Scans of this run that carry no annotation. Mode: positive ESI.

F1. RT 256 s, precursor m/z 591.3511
strong (>30%): 278.1912
medium (5-30%): 179.0885 233.1330 279.1933
weak (<5%): 118.0761 178.0754 191.0851 218.1083 230.8881 278.3440 280.2005

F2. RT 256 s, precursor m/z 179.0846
strong (>30%): 179.0858
medium (5-30%): 81.0463 119.0882 120.0539 123.0859 125.9587 135.1167 136.9293 145.0956 156.0551 163.1112 163.1353 168.1055

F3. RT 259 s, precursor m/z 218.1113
strong (>30%): 203.0825 218.1104
medium (5-30%): 136.9299 151.9386 172.0180 194.9334 204.0824 212.9521

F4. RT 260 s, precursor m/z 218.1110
strong (>30%): 203.0832 218.1075
medium (5-30%): 79.0541 165.0096 176.0595 190.9268 190.9599 202.0776 204.0955 210.9578 212.2398 215.0846 215.1146 215.9931

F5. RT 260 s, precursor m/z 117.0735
strong (>30%): 117.0702
medium (5-30%): 89.0586 103.9469 115.0550

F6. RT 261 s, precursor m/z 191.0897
strong (>30%): 191.0860
medium (5-30%): 134.9558 160.0525 165.0731 189.0677
weak (<5%): 121.9659 134.9752 136.8630 137.0371 163.0119

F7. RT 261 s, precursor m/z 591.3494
strong (>30%): 278.1917
medium (5-30%): 129.0688 233.1325 234.1365 279.1926 280.1997
weak (<5%): 117.0650 120.0819 193.0942 219.0848 276.1165 373.2994 502.4944 514.8267

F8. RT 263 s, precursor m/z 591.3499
strong (>30%): 278.1909
medium (5-30%): 233.1306 279.1955
weak (<5%): 117.0725 178.0806 179.0837 191.0871 192.0912 200.9205 218.1088 236.0249 266.1423 407.4675 491.4169

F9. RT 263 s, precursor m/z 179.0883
strong (>30%): 91.0494 132.9632 133.1030 150.0475

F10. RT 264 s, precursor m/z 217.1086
strong (>30%): 125.0428 130.9987 165.1271 173.8792 202.0824 203.0837 212.9577 213.9805 215.0847
medium (5-30%): 135.9612 169.9388 170.8678 192.9725

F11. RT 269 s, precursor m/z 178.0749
strong (>30%): 178.0787
medium (5-30%): 88.0465 91.0538 107.0489 119.0504 120.0521 129.0671 137.1047 146.9614 153.9338 160.0407

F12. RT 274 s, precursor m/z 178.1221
strong (>30%): 178.1239
medium (5-30%): 119.0471 167.0244 170.9950 172.9455
weak (<5%): 81.0695 148.0917 154.9462

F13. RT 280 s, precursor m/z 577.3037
strong (>30%): 278.1903
medium (5-30%): 115.0740 117.0690 178.0779 191.0810 205.1072 217.0999 233.1329 262.0781 268.0951 279.1917 322.1137 406.1680 516.9744

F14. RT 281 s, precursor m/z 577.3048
strong (>30%): 278.1902
medium (5-30%): 179.0799 196.9030 205.8071 233.1354 279.1933 304.1604 317.0800 322.1071 406.8058 413.0033 533.0082 534.9672 561.3796

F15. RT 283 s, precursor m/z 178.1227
strong (>30%): 178.1241
medium (5-30%): 119.0497 120.0531 150.0663
weak (<5%): 129.9805 132.9716 146.9611 153.9366

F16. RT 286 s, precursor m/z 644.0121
strong (>30%): 644.0153
medium (5-30%): 223.0689 279.0899 288.2958 311.1816 323.1034 349.0035 394.0020 503.3025 558.2036 579.3143 592.9761 602.0363 641.0108

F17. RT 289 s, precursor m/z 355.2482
strong (>30%): 355.2431
medium (5-30%): 93.0338 93.0593 99.0629 127.0652 219.1679 255.0967 287.2217 298.1757 338.1467 338.2220 348.0154 353.1324 353.2332

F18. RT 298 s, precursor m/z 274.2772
strong (>30%): 166.0377 192.8891 243.8948 256.2734

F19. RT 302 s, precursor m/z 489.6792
strong (>30%): 268.0970 342.1182 489.6794
medium (5-30%): 184.1123 212.1078 269.1005 298.0746 314.0862 316.0858 328.1028 333.1138 334.0978 343.1210 388.1084

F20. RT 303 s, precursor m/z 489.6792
strong (>30%): 268.0975 342.1182 489.6794
medium (5-30%): 184.1123 212.1079 269.1010 298.0754 314.0876 316.0869 328.1026 333.1143 334.0973 343.1212
weak (<5%): 319.0989

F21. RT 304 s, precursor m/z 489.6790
strong (>30%): 268.0972 342.1180 489.6791
medium (5-30%): 184.1116 212.1075 269.1002 298.0760 314.0859 316.0862 328.1026 333.1142 334.0965 343.1208 388.1088

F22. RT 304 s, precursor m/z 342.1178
strong (>30%): 268.0969 342.1168
medium (5-30%): 184.1129 212.1070 269.1014 286.1069 298.0752 314.0887 316.0869 328.1026 333.1080 334.0956 340.1111
weak (<5%): 213.1110

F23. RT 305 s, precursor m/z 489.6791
strong (>30%): 268.0975 342.1181 489.6787
medium (5-30%): 184.1124 212.1080 269.0999 298.0760 314.0876 316.0864 328.1032 333.1150 334.0970 343.1206 388.1075

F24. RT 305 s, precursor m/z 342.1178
strong (>30%): 268.0970
medium (5-30%): 184.1130 212.1068 269.0997 286.1060 316.0897 319.0905 328.1008 333.1123 342.1165
weak (<5%): 185.1196 270.0937 313.0567 314.0825

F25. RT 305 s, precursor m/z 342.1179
strong (>30%): 268.0974 342.1162
medium (5-30%): 184.1124 212.1052 269.1037 314.0855 316.0838 328.1015 333.1138 334.0965 340.0934
weak (<5%): 286.1100 288.0935 298.0746

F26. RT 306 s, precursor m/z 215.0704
strong (>30%): 113.9621 126.0177 131.9767 180.9243 184.1129 190.0575 200.0430
medium (5-30%): 91.0518 154.0629 160.0063 162.9052 167.0685 190.0839 212.1048

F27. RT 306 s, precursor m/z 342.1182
strong (>30%): 268.0979 342.1175
medium (5-30%): 184.1128 196.1157 212.1071 269.0981 298.0721 314.0883 316.0862 328.1006 333.1138 334.0969
weak (<5%): 287.1131 332.0560

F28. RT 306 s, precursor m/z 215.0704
strong (>30%): 131.9744 184.1141 212.1084 215.0685
medium (5-30%): 111.9830 113.9637 133.9308 159.9996 166.0624 196.1105 197.0130 200.0360 204.0672

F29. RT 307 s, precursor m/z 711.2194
strong (>30%): 336.1193 398.0913 416.1013 711.2237
medium (5-30%): 268.0985 298.0759 316.0854 334.0971 337.1259 388.0776 389.0726 399.0983 417.1057 418.1113

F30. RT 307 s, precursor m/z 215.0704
strong (>30%): 184.1126 215.0700
medium (5-30%): 103.0086 113.9633 149.9413 155.9803 190.0462 200.0376 201.0306 204.0615 206.0622 209.0232 212.1076
weak (<5%): 172.9586

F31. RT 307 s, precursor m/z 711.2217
strong (>30%): 398.0923 416.1006 711.2258
medium (5-30%): 268.0932 298.0754 316.0822 317.0959 334.1021 336.1208 337.1220 388.0674 399.0960 399.2441 417.1046

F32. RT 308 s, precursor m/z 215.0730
strong (>30%): 113.9654 136.8756 149.9393 169.0982 184.1165 185.1103 190.0465 199.0602 200.0340 203.7713 213.1502 215.0712
medium (5-30%): 129.0665 149.0612

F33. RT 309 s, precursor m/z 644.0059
strong (>30%): 268.0971 336.1216 644.0093
medium (5-30%): 154.0225 200.0721 204.9323 314.1386 334.1089 337.0438 337.1342 342.1115 459.2673 489.6786 605.0036

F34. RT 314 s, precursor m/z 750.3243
strong (>30%): 336.1227 437.1976
medium (5-30%): 137.0209 173.0353 337.1267 420.2273 438.1972 558.9938 587.9149 658.0065 701.3723 704.9719 731.8197 732.0411

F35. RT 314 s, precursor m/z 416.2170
strong (>30%): 119.0854
medium (5-30%): 79.0509 99.0412 120.0911 135.0860 147.0660 268.0969 290.9929 395.4757 416.2155
weak (<5%): 119.0653 328.2471 392.1441 397.2116

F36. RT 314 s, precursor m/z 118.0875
strong (>30%): 118.0854
medium (5-30%): 117.0712 118.0634
weak (<5%): 116.9729

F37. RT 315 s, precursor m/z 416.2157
strong (>30%): 119.0870
medium (5-30%): 91.0560 111.0431 120.0876 127.8872 133.0643 135.0840 284.1818 300.1031 311.2918 312.1705 330.0174 336.1316 343.0015

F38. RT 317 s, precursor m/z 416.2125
strong (>30%): 119.0864
medium (5-30%): 84.0527 120.0890 135.0792 163.0072 175.1491 187.1467 197.1146 236.9765 262.8764 305.2506 329.8380 369.1656 414.7014

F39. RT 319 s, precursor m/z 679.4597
strong (>30%): 679.4678
medium (5-30%): 110.9538 195.0655 389.2478 429.8237 436.0346 492.6949 574.2018 583.0344 636.9788 660.0169 673.0212 673.3236 677.8050

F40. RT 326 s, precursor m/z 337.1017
strong (>30%): 335.1581 337.1065
medium (5-30%): 108.0529 115.0742 170.1128 174.9488 186.0070 222.1455 257.0726 311.1437 319.2245 333.2364 335.2180 335.2725

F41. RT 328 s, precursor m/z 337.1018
strong (>30%): 337.1058
medium (5-30%): 89.0602 156.0105 235.1362 327.9754 335.1636 335.2297
weak (<5%): 125.0189 159.1150 172.9399 182.0616 187.1457 277.1855 335.1118

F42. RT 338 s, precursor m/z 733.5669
strong (>30%): 117.0909 120.0809 199.0758 211.8981 217.1128 231.1550 352.9872 390.1992 392.2502 503.2690 642.9172 651.3294 714.5361 715.5120

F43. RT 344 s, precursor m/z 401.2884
strong (>30%): 401.2899
medium (5-30%): 87.0559 95.0162 125.0236 133.9740 143.0188 159.0142 277.2223 306.9335 331.2523 338.0086 360.0175 377.0059 399.3017

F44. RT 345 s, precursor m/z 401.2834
strong (>30%): 401.2857
medium (5-30%): 125.0222 131.9777 133.9706 151.9812 228.1095 263.2474 298.1942 299.1443 333.1393 369.1965 376.9979 378.9933 399.2695

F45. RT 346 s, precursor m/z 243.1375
strong (>30%): 240.9248 243.1351
medium (5-30%): 199.1048 205.1329

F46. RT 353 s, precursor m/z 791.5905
strong (>30%): 115.0742 117.0920 175.1316 292.2162 397.1353 399.2629 455.0340 512.9748 523.1688 555.9931 745.7524 772.9991 774.5746 791.5993

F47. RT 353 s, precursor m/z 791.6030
strong (>30%): 117.0925 162.9176 164.9301 175.1325 195.1163 291.2128 446.1000 523.3403 660.9703 729.1014 736.4981 773.5682 774.5317 781.9730

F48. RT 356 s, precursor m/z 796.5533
strong (>30%): 796.5507
medium (5-30%): 196.0520 430.8179 437.2032 563.0847 643.9929 691.0346 713.6959 736.1905 747.9706 759.0204 765.5457 774.4318 775.5520

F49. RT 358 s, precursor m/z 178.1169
strong (>30%): 81.0689 91.0513 119.0504 121.0639 140.9991 166.0951

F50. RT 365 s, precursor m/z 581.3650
strong (>30%): 581.3655
medium (5-30%): 120.9987 143.0828 230.1105 243.9393 309.9481 322.2849 434.4275 445.7127 485.1231 523.8058 549.3372 557.9466 560.3837

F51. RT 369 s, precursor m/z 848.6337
strong (>30%): 848.6362
medium (5-30%): 117.0912 179.1073 206.1655 233.1720 316.1048 574.2290 581.6938 666.9255 710.1406 755.9344 773.8052 803.0543 831.5995

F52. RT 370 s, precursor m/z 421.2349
strong (>30%): 121.1027 148.9501 238.9901 239.1485 321.1444 357.2042 397.1720 405.1266
medium (5-30%): 177.0351 203.0448 221.0399 265.0808 296.9449 419.2768

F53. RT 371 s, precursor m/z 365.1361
strong (>30%): 365.1387
medium (5-30%): 99.1206 184.1333 226.9771 351.2256 363.2676
weak (<5%): 206.8863 267.8346 282.8620 300.8868 327.0891 349.2849 362.9947

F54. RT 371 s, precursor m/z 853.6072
strong (>30%): 119.0978 228.1848 236.1324 358.8754 448.7947 530.7158 550.4617 571.3411 615.2479 644.9883 649.4244 733.6641 808.8708 851.6061

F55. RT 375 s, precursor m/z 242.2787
strong (>30%): 142.1199 174.2636

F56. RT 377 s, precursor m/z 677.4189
strong (>30%): 677.4153
medium (5-30%): 89.0586 241.1044 302.2230 314.0680 337.2403 489.2076 527.3578 600.8026 632.3810 637.0110 657.7244 674.4733 674.7309

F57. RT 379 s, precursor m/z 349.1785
strong (>30%): 349.1764
medium (5-30%): 185.1472 270.1446 276.9348 347.0937
weak (<5%): 299.8943 342.1156

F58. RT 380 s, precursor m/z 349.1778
strong (>30%): 349.1755
medium (5-30%): 203.9241 269.0516 278.0004
weak (<5%): 184.0307

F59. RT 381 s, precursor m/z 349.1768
strong (>30%): 349.1760
medium (5-30%): 77.0111 109.1010 155.0534 249.1081 251.1368 266.9849 310.0810 340.8619
weak (<5%): 281.2600

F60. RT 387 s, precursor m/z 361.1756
strong (>30%): 361.1791
medium (5-30%): 171.0228 191.1432 195.1267 197.2242 205.1918 265.2465 269.2429 277.1026 279.2024 289.2170 296.8235 305.1124 359.2620

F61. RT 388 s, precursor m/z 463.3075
strong (>30%): 463.3009
medium (5-30%): 157.1255 189.0896 247.2308 377.1853 418.2310
weak (<5%): 120.9669 146.1196 390.2486 403.9343 460.9783

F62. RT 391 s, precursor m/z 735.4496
strong (>30%): 735.4525
medium (5-30%): 142.9485 161.0909 203.1332 320.2249 416.2663 437.1886 439.9413 458.9152 595.1547 690.4395 691.4672 731.5007 732.5012

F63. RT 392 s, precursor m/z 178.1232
strong (>30%): 178.1241
medium (5-30%): 119.0520 120.0523 121.0987 145.9420 167.1788

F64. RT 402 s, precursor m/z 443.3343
strong (>30%): 443.3381
medium (5-30%): 268.1210 342.3059 358.8692 375.8652 412.7357 437.2889 440.9396
weak (<5%): 408.8792

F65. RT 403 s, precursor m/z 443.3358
strong (>30%): 443.3332
medium (5-30%): 323.1159 341.3005 395.6672
weak (<5%): 128.9544 183.1359 251.9701 271.1622 292.8086 387.2138 418.0001 441.3679

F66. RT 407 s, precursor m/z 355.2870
strong (>30%): 355.2832
medium (5-30%): 95.0167 111.1212 115.9906 117.0740 123.0392 127.0950 128.0929 140.0679 142.0671 149.0956 313.2920 316.9482 331.3080

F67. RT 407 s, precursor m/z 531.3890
strong (>30%): 531.3871
medium (5-30%): 264.1624 264.8905 314.8465 419.8030 490.9867
weak (<5%): 116.9972 172.9928 243.2687 292.8134 361.1400 377.9756 440.1284

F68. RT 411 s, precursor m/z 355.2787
strong (>30%): 355.2819
medium (5-30%): 77.0078 147.0835 225.0328 331.3006 332.3027 344.7257 349.3280 353.2829
weak (<5%): 119.0713 121.0620 125.1349 293.1589 307.2394

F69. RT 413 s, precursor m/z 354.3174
strong (>30%): 75.0246 79.0228 99.0628 121.0712 135.0796 164.9167 216.0619 216.9190 254.2501 295.2739 314.3003 315.1824 331.2996 331.9218

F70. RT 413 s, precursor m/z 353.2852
strong (>30%): 117.0752 331.2997 332.3089 349.3154
medium (5-30%): 113.0281 113.0794 130.0750 131.0884 149.1014 149.1315 230.1315 250.8775 279.2713 326.8597

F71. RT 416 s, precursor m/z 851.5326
strong (>30%): 851.5331
medium (5-30%): 87.0417 163.1506 203.1226 216.0801 244.9551 321.1942 625.1679 686.0270 748.4207 806.5525 821.0262 848.5974 849.5701

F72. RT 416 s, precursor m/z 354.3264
strong (>30%): 331.3028
medium (5-30%): 77.0026 97.0991 117.0753 121.0661 125.0629 131.0882 175.1338 255.2161 271.1490 313.2806 314.3167 332.3020 349.3004

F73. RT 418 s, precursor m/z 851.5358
strong (>30%): 851.5330
medium (5-30%): 117.0930 203.1305 292.2248 427.0495 805.5283 848.5993
weak (<5%): 519.2649 638.9641 705.4102 711.2488 712.9042 806.5511 809.0184

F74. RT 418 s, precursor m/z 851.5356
strong (>30%): 851.5352
medium (5-30%): 102.0685 169.1232 181.0985 847.5936 848.5841
weak (<5%): 322.8124 351.6813 456.1051 673.4556 747.4819 805.4929 809.3454 846.5689

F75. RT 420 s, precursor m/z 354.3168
strong (>30%): 331.3032 354.3185
medium (5-30%): 77.0051 95.0170 99.0661 107.0552 111.1195 117.0743 121.0667 175.1452 309.1636 313.2920 332.3069 349.3122

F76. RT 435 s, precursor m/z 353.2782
strong (>30%): 131.0885 313.2943 331.3008
medium (5-30%): 79.0194 85.1033 93.0363 95.0840 113.0260 117.0717 129.9789 139.1488 231.1956 349.3159 350.3104

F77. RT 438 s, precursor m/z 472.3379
strong (>30%): 87.0386 132.9400 179.9084 180.8805 194.9399 216.1312 235.9657 236.9762 237.1516 260.0963 425.2940 458.1193 470.3966

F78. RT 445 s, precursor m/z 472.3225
strong (>30%): 137.0071 169.0059 190.9007 303.8187 419.2230 465.8093 469.3481 469.3984 472.3277

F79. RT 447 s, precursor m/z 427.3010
strong (>30%): 427.3041
medium (5-30%): 242.0617
weak (<5%): 131.0090 147.1210 225.1636 261.8960 307.8124 372.1828 381.2543 425.2763

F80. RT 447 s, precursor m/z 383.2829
strong (>30%): 383.2789
medium (5-30%): 138.0634 143.0137 202.0512 205.1940 347.1070 381.2010 381.2487 381.3211

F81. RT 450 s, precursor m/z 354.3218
strong (>30%): 77.0055 117.0754 131.0878 313.2933 331.3009 354.3168
medium (5-30%): 75.0263 83.0866 95.0133 121.0705 145.1041 147.0866 184.8869 332.3021

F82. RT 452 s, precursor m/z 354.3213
strong (>30%): 331.3014 354.3160
medium (5-30%): 75.0254 77.0036 79.0212 95.0167 121.0662 131.0869 132.0891 295.2827 303.3038 313.2848 332.3042 349.3145

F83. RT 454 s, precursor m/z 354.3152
strong (>30%): 331.3029
medium (5-30%): 89.0443 95.0151 131.0869 139.1503 147.0824 313.2743 313.2982 314.2975 331.2580 332.3253 349.3123 350.3207 354.3191

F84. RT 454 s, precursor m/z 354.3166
strong (>30%): 331.3038 332.3051 354.3177
medium (5-30%): 76.9818 117.0737 121.0684 127.0935 131.0875 147.0823 213.7873 257.2274 313.2976 313.7787 349.3105

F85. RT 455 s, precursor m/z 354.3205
strong (>30%): 131.0890 313.2946 331.3011 354.3169
medium (5-30%): 75.0275 85.0444 93.0362 117.0718 147.0870 314.3027 332.3040 338.3420 349.3129 351.3082

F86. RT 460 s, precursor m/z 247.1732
strong (>30%): 124.0878
medium (5-30%): 125.0898 142.9227 162.0865 185.0114 207.1472
weak (<5%): 80.9476 165.1119 206.1460 229.1318

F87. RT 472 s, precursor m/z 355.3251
strong (>30%): 331.3019 355.3205
medium (5-30%): 75.0249 89.0405 93.0378 117.0752 131.0904 147.0848 175.1522 250.2688 313.2935 332.3000 333.2960 350.3092

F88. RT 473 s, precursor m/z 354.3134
strong (>30%): 331.3013 332.3066
medium (5-30%): 77.0055 79.0223 99.0523 109.0990 116.0694 117.0723 119.0791 149.0970 284.8087 333.2692 333.2946 349.3299

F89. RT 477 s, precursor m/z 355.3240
strong (>30%): 331.3033
medium (5-30%): 77.0045 85.0985 93.0349 97.0293 99.0615 117.0740 132.0912 154.0889 313.2841 313.3208 332.2970 353.2824 355.3224

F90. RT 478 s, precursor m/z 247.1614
strong (>30%): 124.0870
medium (5-30%): 80.9473 148.0830 165.1181 189.1165 221.1525 224.9207

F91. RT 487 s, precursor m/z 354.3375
strong (>30%): 331.3027 349.3128
medium (5-30%): 79.0264 93.0353 95.0149 101.0413 117.0729 147.0854 163.1189 167.1088 313.2949 314.2974 331.8305 332.2967

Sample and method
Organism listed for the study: Homo sapiens
Acquired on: maXis
Study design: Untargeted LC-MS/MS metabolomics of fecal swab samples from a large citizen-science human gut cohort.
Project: AmericanGut3K dataset
Keywords: Fecal
Accession: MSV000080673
